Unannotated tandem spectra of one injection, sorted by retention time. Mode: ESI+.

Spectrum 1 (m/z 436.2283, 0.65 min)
peak|Ion m/z|rel_int [%]
1|119.0620|3
2|121.0405|4
3|131.0623|3
4|135.0554|4
5|143.0632|3
6|151.0536|4
7|157.0793|4
8|163.0580|3
9|175.0930|6
10|177.0715|3
11|191.0816|4
12|192.0832|9
13|193.0852|3
14|205.0942|3
15|206.1006|8
16|207.1059|9
17|232.1190|3
18|258.1391|4
19|262.1326|3
20|344.2118|5
21|372.2107|20
22|373.2110|5
23|375.1972|14
24|376.2029|7
25|386.2212|3
26|388.2408|4
27|390.2207|100
28|391.2231|21
29|392.2310|8
30|403.1651|4
31|404.2399|4
32|405.1842|6
33|407.1945|3
34|433.2092|3
35|434.2185|3
36|434.2469|6

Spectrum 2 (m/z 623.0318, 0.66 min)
peak|Ion m/z|rel_int [%]
1|289.9325|4
2|331.9427|7
3|351.9529|5
4|393.9635|15
5|413.9719|9
6|415.9674|10
7|455.9826|15
8|457.9798|4
9|475.9889|16
10|477.9852|29
11|540.0039|80
12|541.0064|9
13|558.0145|28
14|623.0322|100

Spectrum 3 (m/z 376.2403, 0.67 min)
peak|Ion m/z|rel_int [%]
1|81.0399|11
2|105.0432|26
3|107.0591|15
4|119.0617|25
5|121.0758|13
6|131.0612|19
7|133.0783|27
8|135.0569|13
9|143.0630|14
10|145.0794|25
11|147.0581|13
12|149.0738|13
13|151.0526|11
14|157.0812|25
15|159.0607|13
16|159.0961|22
17|161.0752|12
18|163.0553|14
19|169.0817|19
20|171.0969|13
21|173.0759|12
22|173.1132|15
23|175.0927|12
24|183.0973|15
25|185.0769|12
26|187.0929|13
27|189.0737|13
28|191.0866|14
29|209.1148|17
30|211.0956|12
31|215.0898|11
32|225.1136|12
33|255.1259|17
34|317.1256|16
35|374.1938|18
36|376.2405|100

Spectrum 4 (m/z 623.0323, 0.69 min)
peak|Ion m/z|rel_int [%]
1|269.9258|4
2|275.1125|5
3|289.9319|5
4|291.9280|4
5|331.9445|8
6|333.9418|4
7|351.9516|6
8|353.9465|4
9|373.9548|4
10|393.9644|18
11|413.9719|11
12|415.9668|9
13|455.9832|16
14|457.9788|4
15|475.9901|17
16|477.9853|30
17|540.0034|78
18|541.0048|8
19|558.0145|26
20|623.0318|100

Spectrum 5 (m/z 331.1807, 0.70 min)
peak|Ion m/z|rel_int [%]
1|91.0260|33
2|93.0421|47
3|105.0435|100
4|107.0591|60
5|109.0388|32
6|117.0449|34
7|119.0604|87
8|121.0403|33
9|121.0764|55
10|123.0572|35
11|131.0623|49
12|133.0779|79
13|135.0565|53
14|143.0633|65
15|145.0787|81
16|147.0585|62
17|147.0958|41
18|149.0752|53
19|155.0642|54
20|157.0807|80
21|159.0596|39
22|159.0948|47
23|161.0751|68
24|163.0544|36
25|163.0903|58
26|165.0703|33
27|169.0799|39
28|171.0965|55
29|173.0767|48
30|175.0908|50
31|181.0813|30
32|183.0989|46
33|185.0761|33
34|197.1153|33
35|199.0954|30
36|227.1635|32

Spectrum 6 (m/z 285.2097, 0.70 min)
peak|Ion m/z|rel_int [%]
1|81.0412|34
2|91.0265|40
3|93.0421|62
4|95.0210|30
5|95.0569|56
6|105.0438|81
7|107.0595|93
8|109.0380|29
9|119.0618|91
10|121.0772|73
11|131.0611|46
12|133.0776|63
13|142.0554|34
14|143.0619|37
15|145.0790|73
16|147.0953|42
17|149.0755|36
18|149.1100|33
19|156.0733|34
20|157.0799|43
21|159.0962|95
22|161.0748|100
23|169.0808|36
24|171.0956|43
25|173.1132|61
26|175.0915|35
27|183.0979|34
28|185.1140|55
29|189.1460|34
30|199.1319|39
31|211.1295|29
32|213.1449|43
33|225.1471|31
34|227.1633|49
35|267.1972|46
36|285.2091|45

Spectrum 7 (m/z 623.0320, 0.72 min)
peak|Ion m/z|rel_int [%]
1|269.9239|4
2|289.9315|6
3|331.9449|8
4|351.9500|7
5|393.9647|16
6|413.9714|11
7|415.9672|9
8|455.9820|14
9|457.9776|5
10|475.9889|17
11|477.9862|30
12|540.0037|74
13|541.0083|9
14|558.0153|23
15|623.0318|100

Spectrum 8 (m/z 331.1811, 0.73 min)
peak|Ion m/z|rel_int [%]
1|81.0399|36
2|91.0256|41
3|93.0426|50
4|105.0437|85
5|107.0589|64
6|109.0380|53
7|109.0756|40
8|119.0605|81
9|121.0402|48
10|121.0778|58
11|123.0547|39
12|131.0625|64
13|133.0786|100
14|135.0576|47
15|142.0561|39
16|143.0633|75
17|145.0789|66
18|149.0739|67
19|155.0630|54
20|157.0799|77
21|159.0585|43
22|159.0965|61
23|161.0755|41
24|163.0558|42
25|165.0704|44
26|169.0805|43
27|171.0973|81
28|173.0740|47
29|173.1127|46
30|175.0937|67
31|177.0716|37
32|183.0965|50
33|185.1130|44
34|195.0981|36
35|209.1134|36
36|227.1658|36

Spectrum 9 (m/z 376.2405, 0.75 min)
peak|Ion m/z|rel_int [%]
1|81.0407|13
2|105.0429|18
3|107.0593|14
4|119.0611|22
5|121.0401|18
6|121.0762|14
7|123.0561|26
8|131.0626|18
9|133.0778|30
10|135.0928|12
11|145.0785|16
12|147.0593|20
13|147.0936|16
14|149.0741|16
15|151.0525|17
16|157.0801|19
17|159.0602|12
18|159.0941|15
19|161.0759|18
20|163.0552|18
21|169.0812|21
22|171.0981|14
23|177.0726|13
24|183.0974|18
25|185.0769|14
26|197.1144|13
27|203.0888|13
28|207.1016|12
29|209.1156|15
30|211.0940|13
31|215.0901|15
32|237.1157|13
33|317.1276|22
34|359.1723|14
35|374.1882|25
36|376.2395|100

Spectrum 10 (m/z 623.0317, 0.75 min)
peak|Ion m/z|rel_int [%]
1|289.9325|4
2|329.9506|4
3|331.9437|10
4|351.9503|5
5|393.9645|17
6|413.9708|10
7|415.9667|11
8|455.9829|16
9|457.9783|6
10|475.9921|17
11|477.9857|30
12|540.0038|87
13|541.0054|8
14|558.0161|29
15|559.0148|4
16|623.0316|100

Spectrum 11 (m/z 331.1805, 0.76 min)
peak|Ion m/z|rel_int [%]
1|91.0258|54
2|93.0420|49
3|95.0228|39
4|105.0435|76
5|107.0593|74
6|109.0387|35
7|109.0759|36
8|119.0597|62
9|121.0404|47
10|121.0775|44
11|123.0565|48
12|129.0449|48
13|131.0620|69
14|133.0777|99
15|135.0566|68
16|143.0627|86
17|145.0782|100
18|147.0582|61
19|147.0942|67
20|149.0751|78
21|155.0636|45
22|157.0800|83
23|159.0601|39
24|159.0965|46
25|161.0754|60
26|161.1098|37
27|165.0688|65
28|169.0808|64
29|171.0967|75
30|173.0781|45
31|175.0913|54
32|177.0719|36
33|183.0985|51
34|187.0960|48
35|195.0989|39
36|199.0946|37

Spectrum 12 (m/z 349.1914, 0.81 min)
peak|Ion m/z|rel_int [%]
1|81.0406|36
2|93.0423|45
3|95.0222|37
4|105.0433|100
5|107.0596|62
6|109.0384|53
7|119.0602|93
8|121.0404|50
9|121.0761|49
10|123.0563|47
11|131.0618|68
12|133.0772|82
13|135.0565|63
14|137.0740|37
15|143.0634|61
16|145.0787|76
17|147.0591|57
18|147.0945|41
19|149.0737|83
20|151.0545|37
21|157.0782|72
22|159.0578|38
23|159.0959|75
24|161.0764|67
25|163.0547|74
26|163.0906|45
27|165.0696|46
28|169.0811|43
29|171.0972|43
30|173.0783|38
31|175.0922|50
32|177.0724|49
33|183.0984|36
34|185.0772|40
35|187.0932|36
36|195.0969|38

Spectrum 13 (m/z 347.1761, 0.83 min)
peak|Ion m/z|rel_int [%]
1|91.0258|56
2|93.0420|68
3|105.0438|62
4|107.0594|62
5|109.0389|43
6|119.0615|94
7|121.0411|56
8|121.0770|45
9|131.0623|80
10|133.0782|81
11|135.0571|92
12|142.0562|56
13|143.0644|79
14|145.0784|72
15|147.0575|64
16|147.0946|47
17|149.0744|54
18|156.0719|46
19|157.0795|85
20|159.0594|67
21|159.0954|59
22|161.0746|70
23|163.0544|100
24|163.0907|43
25|169.0818|60
26|171.0967|86
27|173.0760|67
28|175.0553|61
29|175.0925|44
30|177.0718|75
31|183.0978|58
32|187.0925|49
33|189.0735|47
34|195.0987|44
35|197.1147|50
36|199.0935|50

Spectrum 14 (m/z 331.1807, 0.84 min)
peak|Ion m/z|rel_int [%]
1|91.0266|33
2|93.0421|69
3|95.0588|77
4|105.0447|91
5|107.0594|52
6|109.0395|52
7|119.0601|88
8|121.0397|48
9|121.0763|61
10|131.0612|61
11|133.0780|48
12|135.0572|100
13|143.0630|63
14|145.0794|74
15|147.0603|35
16|147.0940|66
17|149.0745|68
18|155.0649|34
19|157.0793|68
20|159.0590|66
21|159.0951|63
22|161.0750|88
23|163.0889|36
24|165.0710|52
25|169.0811|45
26|171.0973|55
27|173.1121|37
28|175.0923|44
29|177.0713|75
30|183.0975|36
31|185.1135|36
32|187.0930|47
33|195.0988|35
34|197.1144|39
35|209.1168|32
36|213.1103|34

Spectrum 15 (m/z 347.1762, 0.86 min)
peak|Ion m/z|rel_int [%]
1|91.0268|48
2|95.0585|32
3|105.0434|61
4|107.0599|93
5|109.0388|33
6|119.0602|71
7|121.0416|47
8|121.0761|41
9|123.0562|58
10|129.0474|36
11|131.0619|46
12|133.0781|71
13|135.0575|100
14|143.0646|58
15|145.0793|46
16|147.0591|53
17|149.0756|59
18|151.0543|48
19|155.0627|37
20|157.0806|78
21|159.0955|49
22|161.0750|86
23|163.0548|62
24|165.0708|39
25|171.0969|49
26|173.0773|45
27|175.0552|40
28|175.0934|57
29|177.0714|56
30|181.0694|31
31|183.0994|40
32|185.1146|36
33|189.0732|45
34|195.0977|36
35|197.1156|36
36|209.1152|37

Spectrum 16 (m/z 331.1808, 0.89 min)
peak|Ion m/z|rel_int [%]
1|91.0266|53
2|93.0421|38
3|95.0574|60
4|105.0436|79
5|107.0599|42
6|109.0386|32
7|119.0596|89
8|121.0767|61
9|129.0454|32
10|131.0611|64
11|133.0775|95
12|135.0577|100
13|137.0368|33
14|143.0618|48
15|145.0796|66
16|147.0589|49
17|147.0958|56
18|149.0737|70
19|151.0528|40
20|155.0639|39
21|157.0814|78
22|159.0604|33
23|159.0956|64
24|161.0748|75
25|163.0536|48
26|165.0701|51
27|169.0801|51
28|171.0972|74
29|173.0790|32
30|173.1115|36
31|175.0928|51
32|177.0712|69
33|183.0981|34
34|195.0962|32
35|197.1150|40
36|199.0974|34

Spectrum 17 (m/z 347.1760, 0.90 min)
peak|Ion m/z|rel_int [%]
1|91.0264|38
2|93.0420|39
3|95.0571|30
4|105.0433|74
5|107.0597|66
6|109.0389|32
7|119.0616|87
8|121.0402|44
9|121.0771|38
10|129.0467|37
11|131.0616|57
12|133.0773|57
13|135.0571|100
14|137.0364|45
15|137.0729|29
16|143.0625|64
17|145.0792|74
18|147.0586|68
19|147.0939|45
20|149.0738|53
21|151.0546|30
22|155.0632|32
23|157.0795|61
24|159.0588|32
25|159.0951|41
26|161.0754|59
27|163.0550|56
28|165.0717|65
29|169.0797|34
30|171.0594|34
31|171.0974|38
32|175.0558|33
33|177.0711|52
34|189.0722|42
35|195.0971|31
36|197.1142|34

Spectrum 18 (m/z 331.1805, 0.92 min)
peak|Ion m/z|rel_int [%]
1|91.0261|56
2|93.0417|67
3|95.0585|39
4|105.0438|78
5|107.0592|61
6|109.0752|32
7|119.0601|100
8|121.0756|59
9|123.0561|46
10|131.0626|75
11|133.0773|81
12|135.0572|71
13|137.0361|47
14|143.0630|62
15|145.0799|96
16|147.0591|70
17|147.0943|37
18|149.0739|75
19|157.0804|83
20|159.0594|45
21|159.0944|70
22|161.0750|93
23|161.1124|37
24|163.0552|47
25|165.0711|90
26|169.0813|51
27|171.0972|82
28|173.0763|49
29|175.0546|37
30|175.0926|53
31|177.0694|48
32|183.0965|38
33|189.0738|38
34|197.1157|37
35|199.1306|36
36|227.1646|34

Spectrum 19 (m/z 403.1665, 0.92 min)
peak|Ion m/z|rel_int [%]
1|93.0429|19
2|107.0598|19
3|109.0392|15
4|133.0755|20
5|145.0786|16
6|147.0582|18
7|149.0726|22
8|153.0697|22
9|171.0954|16
10|177.0693|20
11|192.0885|15
12|231.0491|33
13|275.1093|20
14|287.1183|23
15|295.1596|16
16|301.1299|26
17|301.1655|27
18|341.1316|18
19|343.1381|16
20|355.1439|17
21|357.1254|25
22|357.1566|28
23|358.2281|41
24|359.1368|20
25|359.1748|25
26|360.2426|34
27|369.1593|30
28|371.1342|19
29|371.1877|15
30|373.1530|39
31|376.2412|43
32|385.1573|23
33|387.1708|39
34|401.1498|24
35|401.1816|25
36|403.1667|100

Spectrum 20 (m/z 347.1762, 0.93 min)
peak|Ion m/z|rel_int [%]
1|93.0426|69
2|105.0435|85
3|107.0586|72
4|109.0386|56
5|117.0445|42
6|119.0609|73
7|121.0399|50
8|123.0570|36
9|129.0451|42
10|131.0610|49
11|133.0781|94
12|135.0574|87
13|137.0362|45
14|137.0731|44
15|143.0627|72
16|145.0789|100
17|147.0586|56
18|149.0734|72
19|151.0540|36
20|155.0631|41
21|156.0702|36
22|157.0798|55
23|159.0957|55
24|161.0759|71
25|163.0565|48
26|165.0710|46
27|169.0809|53
28|171.0970|43
29|173.0768|41
30|175.0927|52
31|177.0715|54
32|183.0975|51
33|185.0769|48
34|187.0941|39
35|189.0717|42
36|199.0943|42

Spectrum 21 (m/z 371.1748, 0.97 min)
peak|Ion m/z|rel_int [%]
1|81.0401|2
2|91.0258|2
3|95.0593|4
4|109.0385|2
5|119.0607|4
6|121.0419|3
7|121.0793|3
8|123.0570|4
9|125.0353|3
10|131.0600|5
11|133.0785|3
12|135.0573|4
13|143.0617|4
14|145.0751|2
15|147.0943|5
16|157.0805|5
17|161.0755|4
18|163.0902|4
19|165.0711|2
20|171.0959|3
21|173.0759|3
22|177.0708|2
23|185.1103|3
24|187.0944|4
25|187.1312|3
26|197.1137|3
27|209.1117|2
28|215.0467|2
29|225.0712|2
30|341.1272|2
31|353.1646|6
32|355.1974|3
33|369.1558|5
34|369.1923|5
35|369.2299|4
36|371.1755|100

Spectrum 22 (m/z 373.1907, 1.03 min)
peak|Ion m/z|rel_int [%]
1|93.0416|17
2|100.9439|5
3|105.0440|12
4|107.0597|14
5|109.0403|6
6|121.0747|9
7|131.0650|6
8|133.0795|5
9|135.0588|5
10|139.0891|5
11|145.0767|6
12|147.0939|10
13|153.0708|5
14|157.0807|7
15|161.0347|5
16|161.0747|5
17|161.1121|5
18|163.0553|5
19|175.0566|4
20|175.0926|5
21|177.0683|5
22|189.0686|5
23|191.0883|6
24|197.1120|6
25|269.1393|5
26|313.1697|5
27|315.1442|6
28|317.1602|6
29|327.1393|5
30|331.1747|7
31|341.1603|6
32|355.1774|7
33|357.1972|9
34|371.1431|11
35|371.1748|69
36|373.1907|100

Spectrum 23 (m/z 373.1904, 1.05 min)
peak|Ion m/z|rel_int [%]
1|91.0245|4
2|93.0412|4
3|105.0432|12
4|109.0774|4
5|119.0592|8
6|123.0553|11
7|131.0613|7
8|133.0780|8
9|135.0933|5
10|137.0371|5
11|147.0209|6
12|147.0609|4
13|147.0950|4
14|149.0734|4
15|157.0821|6
16|159.0584|7
17|161.0409|5
18|161.0753|7
19|163.0543|6
20|185.0882|4
21|185.1162|5
22|191.0862|6
23|197.1132|6
24|201.0713|4
25|308.9821|5
26|313.2074|6
27|315.1503|6
28|317.1632|5
29|327.1457|5
30|327.1811|5
31|329.1647|7
32|341.1673|5
33|353.1584|7
34|357.1980|5
35|371.1744|56
36|373.1900|100

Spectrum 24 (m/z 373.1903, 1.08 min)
peak|Ion m/z|rel_int [%]
1|119.0621|9
2|121.0377|4
3|121.0741|8
4|123.0561|4
5|131.0626|7
6|133.0795|8
7|135.0598|4
8|142.0542|5
9|146.0808|4
10|147.0186|9
11|147.0952|4
12|149.0363|5
13|161.0750|4
14|161.1092|5
15|163.0531|5
16|173.0772|4
17|185.1141|6
18|189.0736|5
19|191.0895|6
20|201.0739|5
21|203.0629|4
22|217.1037|4
23|247.9174|5
24|299.1496|4
25|315.1476|5
26|317.1630|6
27|327.1475|4
28|327.1837|4
29|329.1645|17
30|343.1731|6
31|353.1672|4
32|355.1815|6
33|357.1544|5
34|357.1975|13
35|371.1746|59
36|373.1912|100

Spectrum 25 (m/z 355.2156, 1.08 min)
peak|Ion m/z|rel_int [%]
1|91.0249|6
2|93.0430|5
3|99.0162|4
4|107.0596|7
5|117.0449|5
6|119.0602|13
7|121.0392|5
8|121.0741|9
9|129.0456|6
10|133.0771|5
11|135.0954|4
12|137.0735|9
13|143.0628|6
14|145.0789|11
15|146.0811|4
16|147.0583|5
17|147.0956|10
18|149.0758|7
19|153.0675|5
20|157.0794|7
21|159.0964|4
22|161.0780|8
23|161.1129|5
24|163.0920|10
25|165.0712|6
26|171.1005|4
27|183.0973|5
28|189.1091|5
29|191.0878|4
30|197.1169|5
31|199.1280|5
32|201.0440|5
33|209.1107|6
34|213.1100|4
35|339.1835|4
36|355.2161|100

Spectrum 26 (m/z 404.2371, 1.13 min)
peak|Ion m/z|rel_int [%]
1|95.0592|2
2|105.0443|4
3|107.0579|2
4|119.0606|2
5|121.0416|2
6|121.0741|2
7|123.0550|2
8|133.0786|2
9|142.0564|2
10|151.0542|2
11|157.0806|2
12|161.0759|2
13|163.0556|3
14|164.0892|2
15|175.0565|3
16|175.0937|2
17|192.0836|3
18|193.0914|4
19|206.1010|4
20|207.1075|4
21|213.0715|2
22|216.1238|2
23|234.1339|2
24|301.1656|2
25|329.1271|2
26|330.2335|3
27|347.1745|2
28|358.2294|100
29|359.2319|22
30|360.2412|7
31|371.1735|3
32|373.1520|2
33|373.1900|2
34|375.1729|2
35|387.1704|3
36|402.2129|3

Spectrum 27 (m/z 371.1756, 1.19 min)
peak|Ion m/z|rel_int [%]
1|91.0260|11
2|95.0557|9
3|105.0426|9
4|107.0581|6
5|109.0386|7
6|121.0770|10
7|127.0525|6
8|131.0603|10
9|133.0792|10
10|135.0593|17
11|137.0380|9
12|144.0676|7
13|145.0440|7
14|145.0772|15
15|148.1048|7
16|149.0766|14
17|151.0540|7
18|155.0678|6
19|157.0808|8
20|161.0744|11
21|163.0553|9
22|183.0978|8
23|197.1140|8
24|217.1353|7
25|249.9554|6
26|287.1170|7
27|313.1233|7
28|327.1476|10
29|327.1757|8
30|329.1607|7
31|355.1779|6
32|355.9422|7
33|357.1528|11
34|369.1577|53
35|369.1935|12
36|371.1761|100

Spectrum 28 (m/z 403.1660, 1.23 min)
peak|Ion m/z|rel_int [%]
1|105.0425|4
2|109.0385|3
3|128.0376|3
4|131.0612|4
5|133.0804|4
6|135.0579|3
7|143.0622|3
8|147.0196|3
9|147.0951|3
10|161.0757|4
11|163.0915|3
12|187.0538|4
13|191.0846|3
14|203.0532|3
15|203.0875|3
16|207.1089|3
17|231.0446|3
18|257.0660|7
19|301.1653|3
20|329.1254|12
21|331.1354|3
22|343.1409|3
23|345.1617|3
24|357.1591|5
25|358.2312|18
26|359.1764|3
27|359.2304|7
28|369.1595|100
29|370.1616|17
30|371.1697|7
31|373.1502|5
32|373.1955|3
33|387.1682|3
34|401.1515|3
35|401.1885|6
36|403.1664|16

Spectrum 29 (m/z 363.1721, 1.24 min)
peak|Ion m/z|rel_int [%]
1|91.0253|52
2|105.0433|66
3|107.0584|72
4|119.0610|100
5|121.0405|47
6|121.0769|36
7|123.0569|42
8|131.0614|56
9|133.0771|72
10|135.0574|100
11|137.0372|40
12|143.0631|90
13|145.0796|59
14|147.0580|38
15|149.0739|51
16|157.0799|88
17|159.0589|40
18|159.0963|33
19|161.0751|87
20|163.0537|50
21|165.0689|54
22|169.0817|37
23|171.0959|46
24|173.0762|55
25|175.0554|46
26|175.0927|51
27|177.0718|74
28|183.0967|51
29|187.0931|40
30|189.0727|50
31|195.0964|35
32|197.0806|36
33|199.0935|33
34|213.1110|34
35|241.1437|34
36|283.1588|37

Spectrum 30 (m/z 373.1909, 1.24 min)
peak|Ion m/z|rel_int [%]
1|81.0403|4
2|93.0416|7
3|105.0422|6
4|131.0613|8
5|133.0779|9
6|143.0631|5
7|145.0793|9
8|147.0933|8
9|157.0783|9
10|161.0762|7
11|173.1152|5
12|175.0937|4
13|188.0914|5
14|203.0508|19
15|211.0978|4
16|213.1150|4
17|257.1075|4
18|270.9651|5
19|291.1074|4
20|317.1610|7
21|327.1476|10
22|327.1829|5
23|328.2151|9
24|329.1620|18
25|331.1485|5
26|341.1615|8
27|341.2024|5
28|343.1465|8
29|343.1814|5
30|353.1624|5
31|355.1770|7
32|355.9411|4
33|357.1589|6
34|358.1774|6
35|371.1740|73
36|373.1897|100

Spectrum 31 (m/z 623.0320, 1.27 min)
peak|Ion m/z|rel_int [%]
1|289.9320|6
2|331.9443|8
3|351.9515|6
4|393.9638|15
5|413.9719|9
6|415.9679|10
7|455.9823|15
8|457.9786|5
9|475.9912|14
10|477.9857|33
11|540.0036|78
12|541.0059|8
13|558.0155|24
14|623.0319|100

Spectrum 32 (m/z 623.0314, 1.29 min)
peak|Ion m/z|rel_int [%]
1|269.9237|4
2|289.9321|5
3|290.9169|3
4|291.1457|6
5|329.9485|4
6|331.9438|9
7|351.9503|5
8|353.9471|4
9|393.9641|14
10|413.9705|10
11|415.9646|10
12|455.9833|14
13|457.9795|4
14|475.9885|15
15|477.9853|29
16|540.0038|74
17|541.0087|8
18|558.0146|24
19|623.0317|100

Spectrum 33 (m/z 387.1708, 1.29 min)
peak|Ion m/z|rel_int [%]
1|93.0426|8
2|109.0389|6
3|121.0403|5
4|135.0579|5
5|143.0631|5
6|157.0806|6
7|159.0950|8
8|177.0717|6
9|188.0276|6
10|203.0493|5
11|207.0813|6
12|231.1229|6
13|257.0643|7
14|275.1138|7
15|301.1326|6
16|315.1461|10
17|325.2028|8
18|327.1462|15
19|328.1505|5
20|329.1237|6
21|331.1390|7
22|339.1454|5
23|341.1247|10
24|341.1673|22
25|342.1654|6
26|343.1423|12
27|345.1557|6
28|355.1401|18
29|355.1841|6
30|357.1568|7
31|359.1790|9
32|370.1636|6
33|371.1724|8
34|385.1509|19
35|385.2301|5
36|387.1717|100

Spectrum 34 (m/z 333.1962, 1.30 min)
peak|Ion m/z|rel_int [%]
1|91.0256|33
2|93.0425|53
3|95.0585|42
4|105.0439|85
5|107.0598|98
6|109.0387|36
7|119.0607|75
8|121.0775|34
9|123.0564|34
10|131.0619|63
11|133.0778|55
12|135.0570|49
13|143.0625|61
14|145.0794|100
15|147.0579|47
16|147.0955|49
17|149.0738|65
18|155.0646|35
19|157.0813|54
20|159.0598|33
21|159.0961|56
22|161.0753|66
23|161.1105|43
24|163.0906|57
25|165.0716|45
26|169.0809|49
27|171.0975|50
28|173.0773|44
29|173.1130|40
30|175.0926|58
31|183.0976|38
32|185.1138|38
33|187.0936|43
34|195.0990|39
35|197.1129|36
36|199.0920|35

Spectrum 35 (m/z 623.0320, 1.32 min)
peak|Ion m/z|rel_int [%]
1|289.9318|4
2|291.1453|10
3|331.9426|8
4|351.9516|7
5|353.9480|4
6|373.9559|4
7|393.9638|15
8|413.9713|11
9|415.9663|10
10|455.9838|14
11|457.9787|5
12|475.9886|19
13|477.9851|26
14|540.0038|83
15|541.0060|9
16|558.0138|27
17|623.0313|100

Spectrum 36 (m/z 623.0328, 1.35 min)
peak|Ion m/z|rel_int [%]
1|289.9312|5
2|291.1459|7
3|331.9445|9
4|351.9528|7
5|353.9481|4
6|393.9649|20
7|413.9711|11
8|415.9659|12
9|455.9839|15
10|457.9759|4
11|475.9893|19
12|477.9860|34
13|540.0044|85
14|541.0079|9
15|558.0160|25
16|623.0323|100

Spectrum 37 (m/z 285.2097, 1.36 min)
peak|Ion m/z|rel_int [%]
1|81.0407|34
2|91.0271|33
3|93.0415|37
4|95.0214|25
5|95.0574|41
6|105.0440|100
7|107.0594|99
8|119.0607|78
9|121.0769|60
10|131.0627|77
11|133.0784|93
12|135.0569|31
13|135.0932|25
14|143.0641|61
15|145.0786|94
16|147.0579|23
17|147.0956|43
18|149.1107|30
19|157.0811|50
20|159.0956|88
21|161.0753|65
22|163.0907|24
23|169.0833|49
24|171.0967|57
25|173.1119|47
26|183.0982|41
27|185.1121|49
28|187.1283|28
29|189.1451|47
30|197.1163|51
31|201.1457|34
32|211.1296|46
33|213.1465|25
34|227.1641|47
35|267.1954|34
36|285.2080|58

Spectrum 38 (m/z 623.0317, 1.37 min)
peak|Ion m/z|rel_int [%]
1|289.9323|5
2|331.9453|7
3|351.9512|6
4|373.9574|4
5|393.9635|17
6|413.9713|9
7|415.9672|9
8|455.9821|14
9|457.9777|5
10|475.9895|16
11|477.9858|32
12|540.0040|82
13|541.0056|10
14|558.0153|27
15|623.0318|100

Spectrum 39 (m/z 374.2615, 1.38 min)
peak|Ion m/z|rel_int [%]
1|91.0267|39
2|93.0422|35
3|105.0429|48
4|107.0602|32
5|109.0376|36
6|119.0610|34
7|121.0760|28
8|131.0625|44
9|133.0784|56
10|135.0568|34
11|145.0769|29
12|147.0568|31
13|147.0942|50
14|149.0739|44
15|157.0812|54
16|159.0589|25
17|161.0738|59
18|169.0818|43
19|175.0921|33
20|187.0929|25
21|189.1087|28
22|199.1333|29
23|203.0477|24
24|203.0871|32
25|209.1133|31
26|217.1081|25
27|225.1468|25
28|247.1213|25
29|315.1470|42
30|327.1521|43
31|341.1653|39
32|355.1768|36
33|356.2489|25
34|357.1987|58
35|372.1783|82
36|374.2620|100

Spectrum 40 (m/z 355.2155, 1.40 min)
peak|Ion m/z|rel_int [%]
1|91.0260|6
2|93.0423|9
3|95.0598|6
4|97.0371|6
5|105.0445|8
6|107.0602|5
7|109.0403|9
8|119.0594|8
9|121.0403|6
10|121.0755|9
11|123.0572|10
12|125.0721|9
13|131.0617|6
14|133.0766|11
15|135.0965|5
16|136.0611|5
17|143.0612|8
18|145.0454|5
19|151.0512|7
20|155.0641|7
21|157.0805|6
22|159.0558|5
23|159.0933|8
24|169.0681|5
25|171.0957|5
26|173.1063|5
27|175.0922|11
28|181.0915|5
29|183.0956|6
30|185.1153|8
31|189.1093|5
32|195.1059|5
33|197.0740|4
34|201.1116|6
35|287.1175|5
36|355.2162|100

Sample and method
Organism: Sarcophyton glaucum
Mass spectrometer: maXis
Sample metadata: extract: dichloromethane-methanol (1:1); latitude and longitude as deposited: 7.21 N, 134.38 E; method: C18 reverse phase, ESI positive, maXis; genotype: clade D; material: soft coral tissue, dried
Project: Sarcophyton coral samples from Palau
Keywords: coral
